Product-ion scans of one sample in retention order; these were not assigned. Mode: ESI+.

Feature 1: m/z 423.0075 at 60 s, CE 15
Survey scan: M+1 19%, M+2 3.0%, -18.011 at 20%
106.9820, 11.25; 122.9761, 15.21; 124.9925, 100.00; 125.9955, 7.28; 136.9326, 10.33; 143.0016, 7.14; 150.9718, 29.57; 151.0895, 6.26; 168.0120, 7.03; 168.9812, 38.75; 169.0438, 9.46; 171.0025, 6.65; 186.9886, 7.32; 243.0456, 9.33

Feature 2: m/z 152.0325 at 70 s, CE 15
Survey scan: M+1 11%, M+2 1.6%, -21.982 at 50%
109.0531, 81.10; 110.0302, 94.92; 110.0338, 52.25; 110.0592, 70.26; 121.0753, 42.97; 135.0910, 97.31; 136.0157, 100.00

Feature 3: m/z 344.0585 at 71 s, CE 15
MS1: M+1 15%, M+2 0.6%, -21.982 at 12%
122.9618, 32.69; 124.9953, 30.76; 136.9320, 42.31; 150.0935, 100.00; 152.0691, 29.81; 167.9966, 30.76; 209.0373, 31.74; 215.0157, 75.00; 219.0176, 39.43; 224.1400, 45.19; 240.0697, 45.19; 280.1117, 31.74; 308.1141, 39.43; 344.0598, 43.26

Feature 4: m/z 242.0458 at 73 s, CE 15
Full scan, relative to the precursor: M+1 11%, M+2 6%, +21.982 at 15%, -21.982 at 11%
110.0375, 16.43; 114.0540, 20.53; 128.1073, 23.28; 132.0647, 24.23; 148.0133, 16.84; 150.1021, 16.43; 152.0318, 23.41; 152.1099, 16.84; 164.0740, 16.43; 164.9127, 22.18; 168.0996, 33.44; 196.0970, 100.00; 196.1016, 22.38; 214.0437, 16.02

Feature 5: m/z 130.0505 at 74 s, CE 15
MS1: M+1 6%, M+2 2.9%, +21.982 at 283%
105.0325, 100.00

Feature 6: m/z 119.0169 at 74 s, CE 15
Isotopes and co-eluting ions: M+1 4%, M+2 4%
106.0653, 43.90; 107.0717, 100.00; 108.0804, 40.19

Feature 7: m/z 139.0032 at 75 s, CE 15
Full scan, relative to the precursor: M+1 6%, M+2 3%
113.9973, 52.29; 115.0528, 100.00; 124.9940, 31.81; 139.0044, 54.54

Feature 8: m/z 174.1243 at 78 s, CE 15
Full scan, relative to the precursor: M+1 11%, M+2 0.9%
108.0740, 11.11; 118.0539, 9.80; 118.0601, 24.18; 118.9230, 38.57; 130.0679, 17.65; 132.0686, 16.35; 132.0800, 9.15; 139.0020, 21.70; 139.0065, 39.72; 145.0758, 24.18; 149.0621, 9.80; 174.1237, 100.00

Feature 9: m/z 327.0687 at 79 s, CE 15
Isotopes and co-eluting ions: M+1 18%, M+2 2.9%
107.0604, 20.25; 120.9749, 18.76; 124.9904, 19.26; 136.0490, 21.72; 136.0625, 100.00; 136.0768, 18.73; 136.1753, 19.26; 136.9310, 25.20; 150.0540, 76.07; 154.0520, 20.74; 176.0993, 16.80; 223.0441, 23.71; 278.9504, 19.75; 327.0656, 43.75

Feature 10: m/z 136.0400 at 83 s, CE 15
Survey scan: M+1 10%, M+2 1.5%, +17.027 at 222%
119.8245, 100.00

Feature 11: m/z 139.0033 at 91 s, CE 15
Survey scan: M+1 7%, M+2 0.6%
110.0592, 54.56; 114.0331, 100.00; 114.9807, 72.13; 119.0355, 60.58; 122.0237, 45.44

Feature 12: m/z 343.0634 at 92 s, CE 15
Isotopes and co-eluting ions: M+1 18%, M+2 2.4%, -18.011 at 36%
133.0925, 15.22; 151.9011, 14.49; 166.0863, 23.86; 167.0324, 100.00; 168.0022, 14.14; 168.9624, 13.05; 169.1044, 17.03; 175.9842, 14.14; 181.9647, 21.37; 193.0444, 14.86; 241.0056, 13.05; 299.1228, 14.14; 324.3643, 12.32; 343.0622, 32.62

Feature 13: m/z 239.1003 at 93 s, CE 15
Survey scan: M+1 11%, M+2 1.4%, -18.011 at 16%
121.1579, 32.32; 128.1098, 67.53; 132.0686, 42.85; 151.0715, 29.49; 151.1271, 52.69; 152.1106, 28.10; 152.9042, 40.75; 152.9490, 33.01; 161.0725, 46.36; 168.1018, 52.00; 169.8755, 33.01; 196.0961, 100.00; 196.1026, 51.03; 216.9184, 36.52

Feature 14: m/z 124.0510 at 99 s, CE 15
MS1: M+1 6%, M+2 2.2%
118.4124, 31.81; 124.0501, 100.00

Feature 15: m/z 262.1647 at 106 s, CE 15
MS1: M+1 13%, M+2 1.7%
104.0488, 95.07; 122.0608, 51.86; 131.0251, 64.21; 133.0248, 66.60; 134.0603, 81.49; 134.0697, 54.30; 144.1010, 59.13; 144.1051, 92.68; 152.0732, 67.92; 174.0123, 100.00; 192.0659, 55.57; 219.1483, 81.49; 245.0930, 65.43; 247.1562, 60.50

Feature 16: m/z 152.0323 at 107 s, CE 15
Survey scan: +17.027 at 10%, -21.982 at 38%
108.0457, 100.00; 109.0543, 9.94; 110.0618, 62.89; 111.0406, 4.64; 122.0238, 10.89; 126.0571, 19.82; 135.0288, 9.30; 135.0338, 14.82; 136.0153, 7.32; 136.0297, 6.51; 136.0407, 22.60; 139.0257, 7.86; 141.0389, 7.86; 152.0356, 4.46

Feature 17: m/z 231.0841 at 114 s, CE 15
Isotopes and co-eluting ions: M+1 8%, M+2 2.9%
115.0559, 49.05; 122.0842, 20.39; 124.0757, 56.05; 124.1121, 24.21; 133.0018, 21.02; 144.0673, 54.79; 149.0710, 23.57; 156.0917, 26.12; 186.0574, 21.02; 187.0852, 21.66; 188.0511, 26.76; 188.2251, 28.66; 189.0990, 24.21; 231.0842, 100.00

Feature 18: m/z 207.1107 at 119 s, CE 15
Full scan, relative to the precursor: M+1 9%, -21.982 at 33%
103.0553, 4.05; 104.0503, 6.11; 117.0593, 3.26; 132.0450, 100.00; 133.0492, 18.58; 135.0710, 4.77; 138.0678, 3.53; 147.0584, 3.95; 148.1144, 3.53; 160.0400, 33.42; 161.0710, 4.47; 162.0919, 5.26; 163.0841, 3.36; 207.1105, 39.92

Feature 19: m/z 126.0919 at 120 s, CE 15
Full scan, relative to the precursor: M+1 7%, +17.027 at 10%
125.1100, 68.95; 126.0898, 100.00

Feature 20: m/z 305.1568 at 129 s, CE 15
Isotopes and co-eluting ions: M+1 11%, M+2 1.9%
115.0540, 51.56; 116.0598, 43.16; 117.0695, 91.85; 126.0237, 67.04; 130.0672, 100.00; 135.0813, 48.41; 146.0612, 46.75; 149.0628, 53.81; 151.0482, 58.20; 159.0912, 57.18; 164.1116, 44.38; 184.0072, 46.41; 186.0556, 42.36; 305.1589, 72.85

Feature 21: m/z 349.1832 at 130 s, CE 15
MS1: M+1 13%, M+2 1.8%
349.1832, 100.00

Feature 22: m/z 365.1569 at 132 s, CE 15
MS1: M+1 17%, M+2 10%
158.0959, 4.68; 172.0518, 4.98; 174.0893, 4.39; 190.0877, 5.95; 191.0737, 5.88; 192.1038, 4.53; 203.1212, 4.76; 270.1145, 4.02; 305.1521, 8.81; 305.1589, 7.54; 306.1609, 100.00; 307.1610, 25.24; 308.1636, 6.99; 347.0765, 5.20

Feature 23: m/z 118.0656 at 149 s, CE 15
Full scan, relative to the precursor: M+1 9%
103.0556, 70.36; 114.0274, 55.57; 118.0619, 100.00

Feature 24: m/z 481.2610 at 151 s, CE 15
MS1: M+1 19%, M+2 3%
481.2614, 100.00

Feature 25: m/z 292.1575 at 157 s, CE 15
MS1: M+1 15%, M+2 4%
107.0896, 19.58; 128.0521, 16.53; 130.0665, 88.53; 146.0610, 16.67; 152.9871, 15.70; 158.0596, 26.64; 188.0752, 19.58; 191.0743, 16.08; 206.0949, 83.40; 207.1015, 19.58; 216.0835, 28.12; 217.0888, 31.98; 234.0931, 100.00; 235.0964, 16.78

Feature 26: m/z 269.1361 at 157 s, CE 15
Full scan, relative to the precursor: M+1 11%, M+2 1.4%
115.0526, 29.69; 126.0486, 36.23; 129.0708, 42.58; 130.0635, 26.68; 132.0553, 40.67; 134.9738, 27.98; 149.9622, 29.88; 160.0775, 28.61; 181.0799, 35.60; 184.0090, 100.00; 185.0137, 28.61; 190.0870, 29.25; 219.8745, 43.85; 269.1335, 31.96

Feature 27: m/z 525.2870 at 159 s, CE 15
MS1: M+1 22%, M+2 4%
525.2869, 100.00

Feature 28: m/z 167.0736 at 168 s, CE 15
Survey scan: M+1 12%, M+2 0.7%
127.0597, 11.58; 133.1029, 6.51; 135.0338, 7.12; 136.1169, 9.20; 139.0588, 7.12; 139.8950, 5.64; 140.0537, 26.49; 141.0614, 6.53; 141.0694, 11.88; 145.0650, 8.25; 154.0793, 9.20; 165.0535, 7.12; 167.0719, 100.00; 167.0770, 55.32

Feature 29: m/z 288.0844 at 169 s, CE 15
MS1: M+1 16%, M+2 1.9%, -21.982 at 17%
115.0554, 100.00; 117.0577, 50.00; 129.0699, 60.01; 138.0921, 39.99; 138.1298, 58.74; 140.0477, 38.75; 151.9897, 53.76; 155.0742, 39.99; 171.0886, 67.48; 177.0735, 38.75; 178.0482, 39.99; 189.0535, 45.00; 215.0805, 39.89; 250.8236, 45.00

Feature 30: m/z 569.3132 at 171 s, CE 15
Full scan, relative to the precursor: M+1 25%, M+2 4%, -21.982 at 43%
569.3130, 100.00

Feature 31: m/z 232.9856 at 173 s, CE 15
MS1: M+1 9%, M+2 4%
105.0707, 76.90; 117.0713, 58.45; 128.0627, 59.57; 131.9953, 67.68; 133.0528, 79.98; 135.0793, 44.31; 142.0670, 100.00; 143.0844, 43.07; 151.9790, 70.75; 167.0303, 69.24; 171.1187, 53.86; 177.0249, 87.70; 187.0997, 49.22; 192.0223, 63.09

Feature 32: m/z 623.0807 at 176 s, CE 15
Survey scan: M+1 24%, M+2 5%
114.0669, 100.00; 115.0652, 2.05; 115.0711, 4.54; 287.9836, 2.50; 429.0313, 3.42; 429.0390, 6.99

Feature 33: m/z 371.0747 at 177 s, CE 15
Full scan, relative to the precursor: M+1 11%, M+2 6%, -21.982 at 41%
133.0199, 3.26; 198.1206, 4.17; 198.9654, 79.98; 199.9708, 3.02; 200.9625, 7.46; 242.9545, 12.27; 259.2279, 4.90; 269.0454, 3.26; 289.0997, 3.56; 309.0732, 3.20; 327.0848, 100.00; 328.0819, 3.46; 328.0897, 12.25; 371.0767, 37.06

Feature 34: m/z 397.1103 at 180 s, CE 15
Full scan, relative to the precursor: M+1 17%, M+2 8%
123.0554, 12.93; 173.8574, 9.50; 180.1021, 10.10; 213.1005, 8.89; 217.0627, 9.30; 221.0777, 100.00; 221.1176, 9.50; 222.0895, 8.82; 223.0933, 37.67; 223.1328, 19.54; 236.0570, 11.52; 248.1177, 9.70; 356.0097, 15.55; 380.2125, 9.09

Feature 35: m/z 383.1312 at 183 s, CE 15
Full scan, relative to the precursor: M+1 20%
153.0215, 45.12; 164.1117, 48.34; 167.0724, 74.12; 178.0431, 40.82; 207.0981, 100.00; 211.9559, 40.82; 226.9986, 42.97; 227.1435, 50.49; 228.1031, 49.41; 270.9861, 75.24; 273.1074, 65.53; 313.3239, 40.82; 368.1430, 62.30; 383.1272, 51.90

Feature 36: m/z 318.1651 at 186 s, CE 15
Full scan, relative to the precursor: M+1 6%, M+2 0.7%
128.9851, 54.30; 129.0695, 100.00; 147.0426, 83.84; 149.9901, 61.77; 186.1361, 51.46; 188.1503, 54.25; 195.8725, 51.46; 197.0497, 50.00; 199.1467, 77.93; 253.1959, 55.86; 255.1903, 54.39; 256.0293, 52.93; 265.0134, 72.07; 285.0242, 57.37

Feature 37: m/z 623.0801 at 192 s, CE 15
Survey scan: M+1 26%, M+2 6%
114.0666, 100.00; 115.0700, 8.03; 180.0782, 4.63; 189.0543, 10.77; 189.0590, 6.52; 258.9829, 4.16; 274.1434, 30.88; 287.9846, 6.86; 383.0384, 4.01; 411.0247, 4.33; 428.0410, 4.85; 429.0380, 38.04; 430.0400, 6.97; 450.1758, 6.96

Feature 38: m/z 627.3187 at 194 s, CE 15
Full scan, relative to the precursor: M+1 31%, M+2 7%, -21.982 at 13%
115.0550, 16.15; 143.0499, 17.29; 147.0489, 8.62; 152.1047, 7.37; 171.0433, 7.20; 189.0534, 78.71; 190.0594, 11.44; 246.1471, 9.13; 274.1428, 100.00; 275.1481, 70.07; 276.1539, 18.62; 450.1779, 86.08; 569.3137, 9.83; 627.3149, 42.58

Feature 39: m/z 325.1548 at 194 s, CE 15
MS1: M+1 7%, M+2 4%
109.0665, 43.02; 123.0802, 55.81; 130.0732, 52.34; 155.0190, 40.70; 162.0170, 39.53; 165.0241, 69.78; 167.1090, 50.00; 209.8723, 42.09; 225.0266, 100.00; 235.0754, 58.45; 243.1015, 51.17; 249.0810, 45.85; 264.1613, 40.70; 283.0093, 40.70

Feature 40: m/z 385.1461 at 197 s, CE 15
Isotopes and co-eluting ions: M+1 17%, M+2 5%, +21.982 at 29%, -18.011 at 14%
108.0463, 38.53; 121.1001, 58.69; 132.9063, 40.36; 184.0750, 41.28; 209.1172, 100.00; 217.0760, 35.79; 227.1302, 39.45; 238.9780, 39.45; 242.9566, 44.95; 248.1692, 49.54; 265.0072, 49.54; 267.3357, 50.44; 287.9437, 42.21; 385.1474, 41.02

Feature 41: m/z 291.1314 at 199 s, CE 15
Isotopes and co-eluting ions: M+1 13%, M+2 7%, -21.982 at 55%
105.0687, 24.87; 131.0872, 22.66; 132.9700, 20.18; 132.9971, 27.76; 141.0706, 38.55; 143.0865, 26.29; 147.0497, 26.66; 152.0308, 26.37; 155.0903, 20.13; 159.1182, 26.32; 185.9940, 19.82; 268.9378, 20.90; 274.1005, 19.90; 291.1305, 100.00

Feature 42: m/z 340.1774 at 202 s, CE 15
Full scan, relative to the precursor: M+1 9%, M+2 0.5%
105.0711, 55.91; 107.0883, 55.91; 117.0689, 91.50; 123.0282, 59.33; 129.0717, 54.25; 157.0131, 57.62; 160.0495, 54.25; 160.9891, 62.70; 191.9812, 62.70; 192.9426, 69.48; 209.0397, 79.64; 225.1614, 57.62; 245.0116, 59.33; 252.0319, 100.00

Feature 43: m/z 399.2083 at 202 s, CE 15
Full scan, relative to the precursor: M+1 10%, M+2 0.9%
121.1042, 5.36; 125.0713, 60.74; 126.0729, 6.51; 142.0769, 6.09; 149.0780, 6.41; 149.0989, 5.88; 153.0677, 7.98; 181.0549, 4.62; 195.0764, 100.00; 196.0785, 11.77; 223.0895, 5.77; 223.0963, 11.36; 225.0745, 5.67; 399.2126, 16.71

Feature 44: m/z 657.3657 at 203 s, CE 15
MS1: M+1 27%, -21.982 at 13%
157.1002, 39.77; 183.9767, 39.77; 229.0180, 40.97; 235.0305, 51.81; 289.1134, 40.97; 389.3162, 75.93; 390.1624, 38.55; 399.1111, 56.64; 402.1405, 50.59; 449.1903, 50.59; 464.9219, 100.00; 507.2405, 39.77; 611.1803, 48.19; 657.3651, 44.82

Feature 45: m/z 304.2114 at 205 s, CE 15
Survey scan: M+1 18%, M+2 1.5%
113.1010, 61.72; 128.0509, 39.36; 129.0797, 62.74; 130.0663, 53.17; 140.0367, 51.07; 149.0052, 42.55; 151.0033, 42.55; 198.0143, 50.20; 199.0798, 40.43; 202.2467, 100.00; 227.8824, 40.43; 228.8825, 67.04; 258.1138, 61.72; 304.2111, 64.55

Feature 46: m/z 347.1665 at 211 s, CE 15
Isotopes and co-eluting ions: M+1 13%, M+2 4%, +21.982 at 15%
110.9782, 50.98; 130.0643, 83.64; 138.1372, 42.31; 144.1027, 42.31; 145.0998, 35.42; 153.0688, 47.12; 158.0957, 42.31; 161.0846, 45.19; 170.0592, 39.43; 186.9919, 100.00; 204.0623, 52.88; 224.0674, 35.55; 232.1252, 53.86; 291.1159, 61.52

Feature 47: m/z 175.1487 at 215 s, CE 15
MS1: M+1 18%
104.0494, 57.76; 105.0691, 57.76; 117.0338, 65.48; 117.0688, 50.10; 118.9230, 34.67; 120.0699, 30.10; 120.0775, 57.76; 130.0657, 30.81; 131.0508, 37.94; 132.0586, 69.34; 133.1029, 100.00; 136.0236, 51.95; 147.0830, 38.35; 149.0584, 30.81

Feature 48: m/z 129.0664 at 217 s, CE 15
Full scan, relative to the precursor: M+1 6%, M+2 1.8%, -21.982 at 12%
127.0561, 100.00

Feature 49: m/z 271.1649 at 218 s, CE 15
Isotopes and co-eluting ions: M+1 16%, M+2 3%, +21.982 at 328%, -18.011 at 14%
120.0533, 53.42; 130.0495, 64.40; 131.0873, 66.99; 135.1159, 82.57; 145.0655, 61.62; 149.0235, 100.00; 169.0357, 72.61; 174.0258, 57.52; 176.0626, 53.42; 182.0724, 67.14; 193.0837, 53.42; 201.1264, 79.44; 213.0568, 69.87; 252.0516, 65.77

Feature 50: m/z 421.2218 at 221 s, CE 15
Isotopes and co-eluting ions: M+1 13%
115.0550, 3.45; 149.0617, 5.80; 150.9091, 2.69; 181.0565, 3.04; 181.0849, 3.73; 232.1314, 2.62; 249.1098, 100.00; 251.0454, 2.69; 254.0831, 2.49; 265.0203, 3.66; 304.0901, 2.69; 308.3659, 4.97; 414.0784, 3.45; 421.2209, 17.94

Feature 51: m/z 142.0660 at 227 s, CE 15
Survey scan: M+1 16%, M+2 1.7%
103.0555, 86.35; 115.0546, 72.70; 117.0600, 100.00; 118.0643, 95.47; 127.0549, 81.82; 129.0685, 95.47; 142.0636, 86.35

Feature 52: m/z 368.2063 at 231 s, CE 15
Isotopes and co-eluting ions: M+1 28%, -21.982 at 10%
109.0654, 18.03; 154.0626, 13.73; 173.0099, 27.91; 173.9981, 15.39; 175.1069, 12.83; 193.1200, 100.00; 205.0874, 14.16; 217.0317, 21.89; 248.8009, 15.88; 281.8531, 17.60; 291.1075, 13.31; 295.0870, 24.46; 304.1335, 23.18; 363.0089, 15.88

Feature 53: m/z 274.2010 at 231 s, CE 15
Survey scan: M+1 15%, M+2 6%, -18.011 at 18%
108.9957, 63.77; 128.0636, 98.34; 131.0489, 57.37; 132.0554, 54.10; 132.9024, 81.98; 133.9120, 100.00; 144.1001, 91.80; 150.9167, 70.51; 151.9245, 60.79; 176.0915, 52.44; 195.9154, 54.10; 200.1184, 73.78; 202.1683, 67.24; 216.0657, 60.64

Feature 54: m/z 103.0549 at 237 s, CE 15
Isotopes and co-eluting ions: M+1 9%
103.0551, 100.00

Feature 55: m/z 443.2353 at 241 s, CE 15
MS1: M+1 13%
114.0666, 100.00; 119.0497, 2.24; 165.0552, 10.85; 166.0571, 2.69; 189.0911, 3.15; 203.1070, 2.87; 206.0608, 4.28; 207.1022, 9.97; 231.1002, 4.22; 245.1167, 2.38; 249.1111, 2.33; 443.2353, 34.91

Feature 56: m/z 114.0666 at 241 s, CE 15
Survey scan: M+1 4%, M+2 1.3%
111.6955, 100.00

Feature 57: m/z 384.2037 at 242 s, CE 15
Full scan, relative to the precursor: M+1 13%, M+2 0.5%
133.1009, 14.66; 137.9788, 17.33; 147.9964, 15.93; 157.1003, 20.45; 172.0202, 17.33; 173.1328, 16.00; 192.0224, 16.44; 209.0150, 24.44; 209.1164, 15.55; 211.1280, 28.00; 213.0345, 25.34; 242.0068, 15.11; 257.1595, 17.33; 384.2055, 100.00

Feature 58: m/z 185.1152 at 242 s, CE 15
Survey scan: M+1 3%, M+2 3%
101.9675, 90.38; 102.0126, 30.76; 102.0470, 34.62; 115.0543, 61.52; 129.0708, 36.55; 132.9971, 62.99; 141.0680, 28.86; 141.9858, 48.07; 146.9872, 28.86; 152.0620, 100.00; 157.1029, 82.71; 158.0742, 69.24; 179.0709, 44.14; 185.1148, 32.69

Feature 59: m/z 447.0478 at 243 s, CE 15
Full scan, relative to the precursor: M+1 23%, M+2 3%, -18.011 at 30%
114.0663, 65.14; 115.0534, 4.69; 119.0492, 13.90; 121.0669, 5.63; 147.0439, 21.19; 147.0491, 6.29; 151.0409, 6.02; 153.0186, 100.00; 273.0751, 99.46; 274.0736, 7.54; 274.0799, 4.37; 274.1431, 14.61; 289.8449, 4.69; 346.1205, 4.61

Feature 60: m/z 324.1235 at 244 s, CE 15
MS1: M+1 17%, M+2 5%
105.0728, 38.35; 109.1023, 38.82; 153.0181, 26.49; 156.0227, 22.38; 186.0217, 21.46; 196.9579, 21.46; 224.0906, 24.21; 227.8846, 21.46; 237.0831, 29.69; 267.0988, 21.01; 289.8519, 20.09; 314.0735, 25.12; 316.3551, 24.66; 324.1239, 100.00

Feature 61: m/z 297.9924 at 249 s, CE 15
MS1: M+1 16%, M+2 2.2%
130.0645, 30.81; 154.0773, 26.27; 179.1098, 23.74; 180.0801, 25.24; 193.1019, 38.89; 200.1046, 41.92; 201.0515, 24.24; 209.1116, 24.24; 222.0825, 25.88; 227.1196, 43.95; 228.1026, 29.81; 239.0844, 32.84; 240.0889, 76.27; 255.1135, 100.00

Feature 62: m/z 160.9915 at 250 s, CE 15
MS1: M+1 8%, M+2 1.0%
115.0574, 94.35; 119.0851, 76.68; 139.0068, 51.43; 143.0838, 57.16; 144.1372, 59.19; 147.0836, 100.00

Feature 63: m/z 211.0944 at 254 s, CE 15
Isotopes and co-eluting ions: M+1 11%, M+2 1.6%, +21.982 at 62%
116.0083, 31.03; 123.8737, 51.51; 131.0859, 74.12; 145.1028, 25.85; 152.0620, 41.38; 153.0630, 81.05; 161.9547, 37.94; 165.0692, 100.00; 200.0513, 50.00; 200.2553, 31.03

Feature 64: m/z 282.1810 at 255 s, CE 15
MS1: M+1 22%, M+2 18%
109.9824, 100.00; 110.9778, 36.50; 112.9927, 26.44; 113.9769, 90.97; 117.0688, 28.00; 120.9734, 41.94; 127.9922, 58.84; 138.9828, 26.76; 141.9721, 39.01; 148.9686, 28.00; 153.0236, 48.02; 155.9884, 90.53; 174.9854, 60.01; 225.0209, 34.01

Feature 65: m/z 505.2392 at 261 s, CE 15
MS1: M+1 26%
124.0823, 7.26; 183.0693, 5.51; 185.0430, 12.68; 333.1261, 6.51; 343.1864, 12.61; 348.9110, 7.26; 371.6875, 4.59; 378.1410, 7.77; 379.2824, 4.93; 413.8987, 5.18; 423.5208, 4.68; 465.9269, 6.01; 501.3536, 5.43; 505.2388, 100.00

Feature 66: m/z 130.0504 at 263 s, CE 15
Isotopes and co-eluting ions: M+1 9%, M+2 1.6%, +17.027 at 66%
102.0492, 68.21; 103.0534, 63.53; 104.0580, 18.71; 105.0725, 22.35; 115.0604, 26.66; 128.0498, 100.00

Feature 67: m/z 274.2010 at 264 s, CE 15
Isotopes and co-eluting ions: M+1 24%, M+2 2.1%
130.0650, 80.52; 131.0658, 37.82; 143.1428, 33.62; 148.0760, 31.84; 149.9084, 32.74; 176.0682, 36.28; 177.0469, 37.16; 189.8434, 33.62; 191.1840, 34.52; 195.9125, 100.00; 202.0096, 38.06; 212.7489, 37.16; 246.1622, 32.74; 257.0822, 39.82

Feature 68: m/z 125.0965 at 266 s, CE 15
103.0533, 100.00; 118.1306, 56.30

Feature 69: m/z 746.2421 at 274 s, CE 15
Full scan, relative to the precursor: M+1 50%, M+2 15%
145.9671, 32.13; 147.9973, 40.70; 190.0412, 34.99; 267.0661, 100.00; 279.0614, 33.86; 284.0715, 34.59; 292.0731, 58.54; 297.0800, 34.28; 299.0900, 31.54; 310.0887, 34.81; 400.0927, 39.11; 401.0822, 36.43; 402.0927, 50.68; 552.3793, 34.99

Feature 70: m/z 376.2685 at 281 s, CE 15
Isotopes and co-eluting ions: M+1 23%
168.0575, 42.50; 199.8287, 38.33; 213.0280, 59.18; 219.1353, 31.67; 228.0644, 32.50; 229.0374, 34.16; 231.0353, 32.50; 247.0592, 100.00; 249.0995, 35.84; 257.0977, 32.50; 277.8003, 48.34; 288.7591, 35.01; 345.1553, 40.84; 376.2686, 94.19

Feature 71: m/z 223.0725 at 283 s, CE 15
112.9682, 46.95; 132.9029, 95.90; 138.0909, 63.28; 145.1071, 33.91; 149.9020, 53.08; 151.0517, 19.62; 151.0565, 74.90; 160.9934, 36.74; 163.9507, 100.00; 178.0779, 38.77; 180.0749, 51.03; 181.9057, 28.56; 195.0691, 63.28; 219.0912, 75.49

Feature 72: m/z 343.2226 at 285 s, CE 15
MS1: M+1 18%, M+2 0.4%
110.9761, 71.19; 121.0633, 86.43; 123.0796, 91.50; 126.9859, 64.40; 127.0561, 94.92; 141.0207, 57.62; 180.0490, 55.91; 194.1205, 67.77; 235.1302, 59.33; 245.8738, 64.40; 259.0778, 76.27; 259.8004, 74.56; 276.1267, 59.33; 343.2187, 100.00

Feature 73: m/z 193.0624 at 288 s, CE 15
123.0746, 36.11; 131.0174, 100.00; 133.0651, 52.29; 135.0448, 65.92; 139.0574, 72.71; 148.0866, 56.84; 154.0607, 54.54; 154.0662, 31.81; 166.0535, 43.19; 166.0759, 34.08; 167.0330, 38.65

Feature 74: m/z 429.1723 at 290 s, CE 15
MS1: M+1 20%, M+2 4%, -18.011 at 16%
101.0602, 10.61; 112.9904, 15.03; 179.0738, 11.05; 179.9497, 15.70; 183.1193, 12.60; 232.1642, 12.16; 240.0627, 14.81; 253.1402, 100.00; 254.1467, 16.36; 297.1030, 30.74; 320.0760, 9.95; 385.1168, 23.44; 413.0160, 11.94; 429.1716, 24.11

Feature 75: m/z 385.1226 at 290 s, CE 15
137.0578, 75.54; 147.0327, 66.31; 147.1175, 77.78; 155.0022, 77.78; 174.0118, 82.23; 203.0423, 100.00; 205.1248, 62.21; 211.1280, 75.54; 275.9238, 75.54; 287.8499, 66.65; 287.9086, 73.34; 304.1906, 82.23; 325.8730, 93.31; 343.0248, 77.78

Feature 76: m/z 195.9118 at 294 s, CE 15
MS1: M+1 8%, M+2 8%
110.0698, 67.72; 112.0537, 70.95; 114.9459, 74.17; 116.9623, 61.28; 124.0080, 61.28; 135.1202, 83.69; 139.0068, 70.95; 141.0679, 58.06; 161.0531, 58.06; 165.0691, 87.11; 167.0828, 77.44; 178.9101, 61.28; 183.0898, 100.00; 185.0475, 61.28

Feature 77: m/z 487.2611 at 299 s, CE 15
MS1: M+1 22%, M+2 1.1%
136.0019, 1.55; 145.1045, 1.71; 210.0337, 1.75; 223.0581, 1.67; 258.9915, 3.06; 311.0894, 2.58; 332.8163, 1.39; 392.4517, 2.10; 394.8193, 1.87; 408.3313, 1.55; 450.7029, 1.87; 455.4398, 3.02; 473.2532, 2.30; 487.2595, 100.00

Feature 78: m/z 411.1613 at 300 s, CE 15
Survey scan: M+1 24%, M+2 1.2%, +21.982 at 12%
137.0988, 58.45; 145.1017, 52.29; 177.1650, 69.24; 188.1561, 53.86; 189.1310, 86.13; 190.2361, 49.22; 199.0169, 61.52; 213.0338, 67.68; 217.1238, 61.47; 224.1398, 52.29; 235.1320, 100.00; 298.3079, 100.00; 306.0027, 63.09; 368.2468, 52.29

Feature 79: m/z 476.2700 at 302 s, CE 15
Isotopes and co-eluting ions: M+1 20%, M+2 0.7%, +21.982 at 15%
107.0888, 54.25; 117.9579, 72.90; 192.0735, 54.25; 193.0884, 64.40; 243.0961, 66.11; 246.0324, 76.27; 255.1489, 66.11; 258.9358, 61.04; 299.0950, 64.40; 299.2194, 57.62; 301.1371, 59.33; 393.2071, 100.00; 412.9917, 59.33; 422.9171, 59.33

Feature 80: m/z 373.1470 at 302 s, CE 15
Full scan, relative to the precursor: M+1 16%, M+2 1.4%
131.0834, 100.00; 135.1158, 43.38; 149.0989, 43.31; 157.1002, 44.92; 161.0251, 61.96; 189.0540, 41.82; 192.8503, 77.44; 201.0211, 57.32; 204.9964, 49.58; 207.2147, 92.97; 209.9379, 43.38; 252.1364, 43.38; 289.1193, 43.38; 290.1360, 65.09

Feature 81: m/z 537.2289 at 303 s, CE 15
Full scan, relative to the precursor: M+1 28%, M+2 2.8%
246.7941, 11.77; 273.1249, 11.77; 343.1862, 32.89; 344.1905, 11.77; 361.1982, 100.00; 362.1988, 15.19; 401.1458, 13.29; 403.0171, 12.15; 425.2875, 12.15; 428.0069, 12.52; 447.2909, 11.39; 455.0738, 17.09; 479.9701, 20.89; 537.2239, 20.51

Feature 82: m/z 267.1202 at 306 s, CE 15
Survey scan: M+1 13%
115.0534, 7.26; 134.9089, 6.65; 151.0057, 5.65; 154.0444, 6.25; 156.8913, 23.47; 157.1030, 5.62; 160.0671, 5.60; 163.0600, 11.49; 168.9243, 6.05; 180.9182, 5.65; 184.8810, 7.86; 217.1230, 6.65; 227.9547, 11.69; 267.1224, 100.00

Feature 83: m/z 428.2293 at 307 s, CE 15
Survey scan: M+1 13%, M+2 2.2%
173.1342, 94.24; 177.1251, 90.38; 179.0735, 69.24; 193.9927, 61.52; 209.0700, 65.38; 209.0870, 59.62; 217.1243, 59.62; 238.1803, 61.52; 253.1388, 62.26; 253.1475, 56.93; 299.9135, 75.00; 321.8285, 63.48; 389.2028, 61.52; 392.9822, 100.00

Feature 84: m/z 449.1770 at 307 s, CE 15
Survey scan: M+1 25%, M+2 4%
150.0105, 31.96; 155.0008, 44.53; 164.9290, 37.50; 181.0505, 26.56; 194.9525, 26.56; 200.1042, 28.91; 227.1281, 41.41; 273.1486, 64.40; 276.1613, 100.00; 277.1800, 46.09; 312.0893, 31.25; 326.6651, 30.47; 347.0588, 28.12; 449.1747, 50.78

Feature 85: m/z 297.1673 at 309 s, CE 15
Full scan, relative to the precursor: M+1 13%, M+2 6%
122.9898, 57.62; 148.9404, 66.11; 172.1113, 61.04; 187.1098, 74.56; 195.0779, 71.19; 208.0306, 100.00; 225.0613, 69.48; 226.0553, 64.40; 239.1324, 77.98; 260.9372, 72.90; 262.2927, 66.11; 269.9634, 69.48; 287.7789, 66.11; 293.8339, 76.27

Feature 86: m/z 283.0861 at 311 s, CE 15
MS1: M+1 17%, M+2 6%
112.1140, 29.54; 133.0643, 54.54; 154.0720, 40.70; 154.0766, 35.52; 159.1201, 38.65; 160.1253, 46.58; 186.0038, 36.35; 193.0805, 34.08; 195.0875, 48.85; 209.8774, 70.46; 210.0907, 43.19; 218.8507, 43.19; 232.1110, 100.00; 249.8417, 38.65

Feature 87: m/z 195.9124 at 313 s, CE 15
113.9621, 29.42; 119.0888, 100.00; 122.0729, 43.14; 122.1524, 45.09; 124.0777, 41.19; 127.0562, 60.79; 149.1284, 31.37; 153.0587, 36.91; 155.0865, 27.44; 168.0567, 43.14; 169.0662, 56.88; 176.9587, 29.42; 190.0364, 29.42

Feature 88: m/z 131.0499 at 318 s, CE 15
103.0549, 96.24; 120.6382, 74.02; 125.0368, 100.00

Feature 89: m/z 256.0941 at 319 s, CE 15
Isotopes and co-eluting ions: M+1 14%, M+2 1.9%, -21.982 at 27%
110.9758, 35.45; 119.0183, 32.91; 140.0670, 100.00; 143.0869, 33.81; 147.1136, 43.04; 155.0852, 36.72; 166.0078, 51.90; 167.9155, 34.18; 168.9213, 36.52; 185.0851, 34.18; 194.0816, 41.77; 195.9098, 37.96; 198.1039, 51.90; 221.0158, 40.50

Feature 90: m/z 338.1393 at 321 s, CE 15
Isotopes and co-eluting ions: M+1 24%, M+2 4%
109.9865, 23.30; 121.0888, 28.17; 136.9444, 28.74; 171.9028, 29.27; 194.0473, 21.14; 225.0046, 23.30; 226.0347, 35.77; 234.0543, 21.14; 241.7255, 26.03; 250.1245, 23.85; 256.0602, 24.39; 288.1100, 21.14; 335.9698, 26.56; 338.1373, 100.00

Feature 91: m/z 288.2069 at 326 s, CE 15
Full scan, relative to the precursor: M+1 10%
117.0724, 19.80; 129.0777, 19.29; 132.9046, 28.42; 144.1004, 100.00; 145.0985, 24.37; 147.1126, 32.10; 165.0709, 42.14; 179.0270, 17.26; 228.1296, 29.66; 228.1356, 22.58; 250.0685, 18.27; 261.1137, 28.93; 288.2026, 22.00; 288.2098, 54.30

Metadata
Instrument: Waters SYNAPT G2-S
